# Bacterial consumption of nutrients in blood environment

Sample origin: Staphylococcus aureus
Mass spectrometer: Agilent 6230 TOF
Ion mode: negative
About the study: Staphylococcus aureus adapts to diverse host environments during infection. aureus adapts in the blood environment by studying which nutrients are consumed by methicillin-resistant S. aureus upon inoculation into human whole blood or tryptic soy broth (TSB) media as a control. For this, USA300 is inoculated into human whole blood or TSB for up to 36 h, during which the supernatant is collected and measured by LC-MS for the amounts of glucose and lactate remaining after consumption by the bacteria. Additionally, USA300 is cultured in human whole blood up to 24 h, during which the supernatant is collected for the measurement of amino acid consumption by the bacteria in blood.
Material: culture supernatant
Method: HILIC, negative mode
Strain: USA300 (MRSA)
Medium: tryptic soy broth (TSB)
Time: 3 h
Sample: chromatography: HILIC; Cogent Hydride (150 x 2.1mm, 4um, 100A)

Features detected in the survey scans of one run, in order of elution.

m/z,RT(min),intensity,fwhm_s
228.059,11.94,1.2e4,7
1021.607,11.94,7.3e3,15
239.980,11.94,6.9e3,38
176.825,11.96,4.8e4,10
134.865,11.96,4.1e4,12
173.830,11.96,2.9e4,10
396.113,11.96,1.6e4,10
520.219,11.96,1.5e4,11
164.945,11.96,1.2e4,13
175.827,11.96,1.2e4,10
248.848,11.96,1.1e4,13
913.460,11.96,7.1e3,7
178.862,11.97,2.4e4,12
246.852,11.97,8.3e3,11
184.857,11.97,7.7e3,12
250.847,11.97,7.6e3,13
138.866,11.97,6.5e3,19
778.481,11.99,1.1e4,15
388.183,11.99,1.1e4,14
148.949,11.99,7.4e3,13
111.866,11.99,6.8e3,6
1037.998,11.99,6.4e3,66
180.861,12.01,2.8e4,12
134.868,12.02,4.3e4,8
240.854,12.02,1.2e4,33
242.149,12.02,7.0e3,14
128.877,12.02,6.4e3,18
136.868,12.04,2.0e4,16
126.880,12.04,1.2e4,13
242.942,12.04,9.7e3,13
187.860,12.04,7.6e3,33
232.919,12.04,7.3e3,16
166.832,12.06,2.0e4,33
164.932,12.06,1.9e4,9
166.924,12.06,6.1e3,20
174.955,12.07,3.5e4,14
301.159,12.07,6.9e3,11
551.279,12.09,1.1e4,15
868.416,12.09,7.3e3,14
619.269,12.09,6.2e3,13
402.198,12.11,3.4e4,17
760.398,12.11,2.2e4,14
519.268,12.11,1.8e4,14
238.857,12.11,1.6e4,35
541.252,12.11,1.3e4,16
836.413,12.11,1.1e4,13
721.386,12.11,8.4e3,12
384.224,12.12,4.6e4,13
420.200,12.12,3.0e4,15
422.198,12.12,1.0e4,16
442.183,12.12,9.6e3,17
520.199,12.12,9.0e3,8
647.334,12.12,8.8e3,11
452.212,12.12,8.2e3,12
173.925,12.12,7.7e3,23
860.386,12.12,7.0e3,13
622.320,12.12,6.6e3,17
800.429,12.14,2.4e4,13
498.215,12.14,1.2e4,12
858.388,12.14,1.2e4,13
748.310,12.14,9.7e3,7
606.282,12.14,9.5e3,43
237.983,12.16,4.9e4,46
523.323,12.16,4.4e4,12
559.300,12.16,2.1e4,15
995.494,12.16,2.0e4,11
581.277,12.16,1.1e4,17
849.357,12.16,8.1e3,6
444.212,12.16,6.5e3,8
302.133,12.16,6.5e3,5
445.236,12.16,6.1e3,14
637.316,12.17,8.5e3,12
502.226,12.17,7.3e3,9
287.090,12.19,8.0e3,15
1021.598,12.19,7.5e3,12
591.308,12.19,7.1e3,18
295.110,12.21,1.7e4,11
259.139,12.21,1.3e4,10
217.031,12.21,7.1e3,50
251.113,12.22,1.9e4,15
349.163,12.22,9.4e3,13
491.238,12.22,7.7e3,13
421.201,12.22,7.6e3,15
529.234,12.22,6.7e3,12
236.968,12.22,6.4e3,45
360.187,12.24,2.7e4,9
511.251,12.24,7.0e3,8
396.164,12.26,2.7e4,9
309.132,12.26,2.6e4,9
740.332,12.26,2.4e4,10
273.155,12.26,1.9e4,8
537.263,12.26,1.0e4,16
311.133,12.26,1.0e4,7
365.108,12.26,9.9e3,15
798.292,12.26,8.9e3,11
410.180,12.26,7.2e3,13
505.252,12.26,6.9e3,15
598.285,12.26,6.7e3,11
1035.827,12.26,6.1e3,12
527.236,12.27,1.8e4,14
693.333,12.27,1.2e4,8
707.373,12.27,8.7e3,14
366.152,12.27,6.7e3,17
645.341,12.27,6.5e3,11
829.385,12.29,7.6e3,9
380.170,12.29,6.9e3,10
153.867,12.31,1.3e4,21
134.889,12.32,3.6e4,24
546.278,12.32,1.5e4,12
267.121,12.32,8.0e3,14
762.349,12.32,6.5e3,9
631.328,12.34,7.0e3,14
735.295,12.36,2.9e4,8
915.434,12.36,9.3e3,8
483.198,12.36,9.0e3,8
208.933,12.37,1.6e4,14
112.937,12.37,1.5e4,12
745.325,12.37,1.2e4,8
775.302,12.37,8.7e3,9
793.255,12.37,8.5e3,8
195.810,12.37,8.0e3,22
524.223,12.37,7.6e3,9
937.416,12.37,7.6e3,9
803.282,12.37,7.5e3,7
163.895,12.39,1.4e4,37
797.280,12.39,6.5e3,9
134.865,12.42,4.7e4,31
132.866,12.42,4.4e4,52
309.086,12.42,2.4e4,12
255.821,12.42,2.1e4,20
387.102,12.42,2.0e4,13
1080.603,12.42,1.7e4,7
136.862,12.42,1.7e4,22
197.807,12.42,1.0e4,18
205.838,12.42,8.5e3,26
259.815,12.42,8.3e3,15
1138.563,12.42,6.5e3,8
178.858,12.42,6.2e3,10
158.845,12.44,3.9e4,33
207.836,12.44,9.8e3,20
155.865,12.44,7.7e3,23
232.928,12.49,8.7e3,7
1037.991,12.49,6.4e3,16
327.141,12.51,5.3e4,8
310.150,12.51,1.9e4,8
826.405,12.51,1.2e4,7
502.244,12.52,4.4e4,8
429.166,12.52,7.4e3,6
182.030,12.52,6.8e3,53
521.248,12.52,6.5e3,4
154.913,12.52,6.3e3,7
155.011,12.54,2.5e4,42
652.327,12.54,1.5e4,5
157.009,12.54,1.0e4,39
420.200,12.54,6.8e3,5
222.901,12.54,6.1e3,16
630.345,12.56,3.1e4,5
215.031,12.56,1.8e4,61
353.008,12.56,1.0e4,24
264.144,12.56,8.0e3,9
228.902,12.56,6.4e3,19
164.945,12.57,3.9e4,23
335.057,12.57,3.1e4,16
491.082,12.57,1.7e4,6
98.957,12.57,1.4e4,25
90.132,12.57,1.0e4,32
592.284,12.57,6.8e3,5
460.222,12.59,3.3e4,5
263.096,12.59,2.3e4,6
413.065,12.59,2.3e4,6
210.966,12.59,1.8e4,58
357.038,12.59,1.6e4,20
615.187,12.59,1.0e4,6
337.049,12.59,9.7e3,7
537.171,12.59,9.2e3,7
518.182,12.59,6.1e3,5
92.927,12.61,3.8e4,31
129.975,12.61,1.2e4,12
119.946,12.62,2.3e4,41
232.931,12.62,9.6e3,12
306.926,12.62,8.6e3,21
126.954,12.62,8.0e3,51
90.139,12.64,1.0e4,5
441.052,12.64,7.1e3,21
743.330,12.66,7.3e3,7
671.798,12.67,2.2e4,6
682.790,12.67,1.4e4,6
670.359,12.67,7.5e3,4
660.807,12.69,4.2e4,5
589.779,12.69,9.0e3,4
1179.561,12.69,8.3e3,4
693.782,12.69,8.0e3,5
291.119,12.72,4.6e4,4
327.095,12.72,7.7e3,4
801.409,12.74,5.4e4,4
823.392,12.74,2.7e4,4
444.209,12.74,2.7e4,5
892.397,12.74,2.2e4,4
581.304,12.74,1.7e4,5
345.151,12.74,1.3e4,4
799.377,12.74,1.1e4,5
845.375,12.74,6.7e3,4
629.361,12.76,4.4e4,4
418.132,12.76,2.1e4,5
586.390,12.76,2.0e4,4
674.323,12.76,1.9e4,4
340.114,12.76,1.4e4,6
350.143,12.76,1.4e4,5
542.239,12.76,1.1e4,5
557.293,12.76,8.7e3,5
884.449,12.76,8.3e3,7
537.301,12.76,8.1e3,5
509.278,12.77,2.7e4,3
381.223,12.77,2.6e4,5
473.307,12.77,2.6e4,4
374.068,12.77,2.2e4,25
417.200,12.77,1.7e4,5
435.244,12.77,1.7e4,4
383.204,12.77,1.6e4,6
1158.093,12.77,1.4e4,23
375.064,12.77,1.1e4,34
419.188,12.77,9.6e3,4
369.188,12.77,9.6e3,4
525.278,12.77,9.2e3,5
639.295,12.77,8.8e3,5
510.270,12.77,8.6e3,8
482.270,12.77,6.4e3,4
431.217,12.79,5.1e4,5
530.293,12.79,3.5e4,5
309.168,12.79,2.6e4,4
273.191,12.79,2.4e4,3
475.287,12.79,2.1e4,4
433.214,12.79,2.0e4,5
154.972,12.79,1.9e4,13
511.276,12.79,1.7e4,7
409.168,12.79,1.6e4,4
579.324,12.79,1.6e4,5
628.272,12.79,1.3e4,5
531.283,12.79,1.1e4,5
408.236,12.79,1.1e4,4
311.167,12.79,8.9e3,4
479.273,12.79,7.4e3,4
389.169,12.79,7.3e3,6
644.340,12.79,7.1e3,5
424.246,12.79,6.4e3,4
410.216,12.81,4.1e4,5
446.192,12.81,2.8e4,4
204.969,12.81,1.6e4,15
606.288,12.81,1.3e4,5
550.253,12.81,1.2e4,6
366.190,12.81,6.6e3,4
772.403,12.81,6.2e3,4
593.340,12.82,9.7e3,4
170.832,12.84,3.1e4,10
172.830,12.84,2.6e4,10
168.835,12.84,2.3e4,8
528.269,12.84,1.3e4,8
174.828,12.84,1.2e4,8
581.288,12.84,8.8e3,5
572.319,12.84,6.9e3,6
232.934,12.84,6.6e3,13
805.431,12.86,2.3e4,5
758.440,12.86,7.5e3,4
434.226,12.87,9.9e3,5
574.190,12.89,1.8e4,5
754.330,12.89,1.1e4,4
705.231,12.89,8.5e3,5
1037.988,12.91,6.3e3,11
171.065,12.91,6.1e3,7
228.976,12.92,2.6e4,6
757.455,12.94,7.1e3,5
399.236,12.96,7.6e3,6
485.225,12.99,1.5e4,6
838.454,12.99,7.8e3,7
137.006,12.99,7.1e3,34
663.266,12.99,7.1e3,4
1011.507,13.01,2.2e4,5
1033.490,13.01,1.5e4,5
781.423,13.06,1.6e4,6
208.933,13.06,1.4e4,14
1021.623,13.07,8.2e3,8
885.505,13.09,8.7e3,5
757.446,13.11,4.4e4,5
90.135,13.11,1.2e4,11
592.275,13.12,6.7e3,7
246.959,13.14,2.5e4,41
298.928,13.14,6.8e3,11
196.943,13.16,2.8e4,41
198.944,13.16,1.1e4,43
622.285,13.16,8.7e3,6
152.979,13.16,8.4e3,30
324.941,13.17,2.3e4,41
222.983,13.17,7.5e3,43
236.963,13.19,1.1e4,8
214.960,13.21,1.6e4,36
274.951,13.21,1.5e4,104
232.942,13.21,6.7e3,17
252.988,13.21,6.1e3,33
290.941,13.22,4.9e4,157
132.951,13.22,2.3e4,29
136.889,13.22,1.0e4,5
136.862,13.22,9.9e3,5
885.399,13.22,6.4e3,9
145.923,13.22,6.4e3,159
212.963,13.24,1.8e4,43
246.925,13.27,2.5e4,42
292.940,13.29,7.5e3,62
272.964,13.29,6.5e3,126
314.925,13.29,6.4e3,6
144.922,13.31,3.5e4,166
236.959,13.31,1.1e4,25
238.860,13.31,9.8e3,17
272.963,13.31,6.4e3,24
357.035,13.32,1.3e4,78
134.890,13.34,3.1e4,160
132.946,13.34,2.3e4,18
228.969,13.36,3.9e4,21
154.907,13.36,6.8e3,10
186.917,13.37,6.9e3,43
90.134,13.39,1.2e4,15
242.958,13.39,6.7e3,33
136.884,13.42,1.1e4,6
985.460,13.42,8.6e3,13
1037.991,13.44,7.3e3,48
168.948,13.46,1.6e4,44
308.939,13.47,1.7e4,83
1050.984,13.52,7.8e3,17
414.982,13.52,6.4e3,15
174.980,13.54,8.1e3,19
280.937,13.62,1.4e4,155
286.863,13.62,7.3e3,36
298.914,13.62,7.1e3,13
218.957,13.64,8.1e3,7
270.949,13.66,7.0e3,15
252.986,13.74,6.9e3,23
253.828,13.77,6.4e3,49
136.889,13.79,8.9e3,6
236.965,13.81,9.8e3,62
215.870,13.82,8.1e3,153
414.981,13.82,7.3e3,8
298.909,13.82,6.8e3,9
210.962,13.84,2.5e4,48
199.804,13.84,1.5e4,141
163.896,13.84,1.0e4,170
155.866,13.84,8.0e3,137
154.905,13.84,7.2e3,8
156.015,13.84,6.4e3,10
259.815,13.86,2.8e4,141
296.975,13.86,1.0e4,126
111.869,13.86,8.5e3,8
298.904,13.86,6.9e3,5
222.898,13.86,6.5e3,35
153.867,13.87,9.2e3,141
239.828,13.87,6.3e3,31
267.848,13.89,8.0e3,152
374.922,13.91,1.7e4,152
265.851,13.91,9.5e3,154
136.888,13.97,9.4e3,100
116.928,13.99,1.2e4,145
90.135,13.99,1.2e4,27
364.893,14.01,6.2e3,15
218.961,14.02,1.0e4,81
230.954,14.04,1.5e4,95
317.830,14.04,1.1e4,138
414.978,14.04,7.0e3,24
252.983,14.05,7.8e3,39
357.026,14.14,8.4e3,19
340.926,14.15,6.8e3,121
298.904,14.20,6.6e3,8
239.828,14.22,6.4e3,22
210.959,14.25,2.5e4,13
154.899,14.25,6.7e3,22
137.005,14.25,6.5e3,20
235.033,14.25,6.2e3,8
239.830,14.27,6.4e3,10
111.866,14.29,9.3e3,13
174.979,14.32,8.4e3,8
90.136,14.35,1.1e4,8
174.981,14.35,9.1e3,59
210.961,14.40,2.7e4,41
288.860,14.40,6.7e3,80
174.981,14.45,9.6e3,66
218.960,14.47,1.0e4,22
1021.642,14.47,8.2e3,19
175.980,14.52,1.5e4,139
169.833,14.52,1.5e4,118
197.025,14.52,8.2e3,219
154.896,14.52,6.9e3,13
1037.998,14.54,7.0e3,10
137.004,14.57,6.3e3,10
357.025,14.59,9.5e3,14
298.901,14.67,6.9e3,13
296.907,14.69,1.4e4,114
111.863,14.70,9.4e3,9
414.968,14.74,7.8e3,10
252.982,14.85,7.3e3,45
111.869,14.89,9.6e3,23
1021.620,14.89,8.7e3,12
137.004,14.89,6.2e3,8
176.826,14.94,6.6e3,115
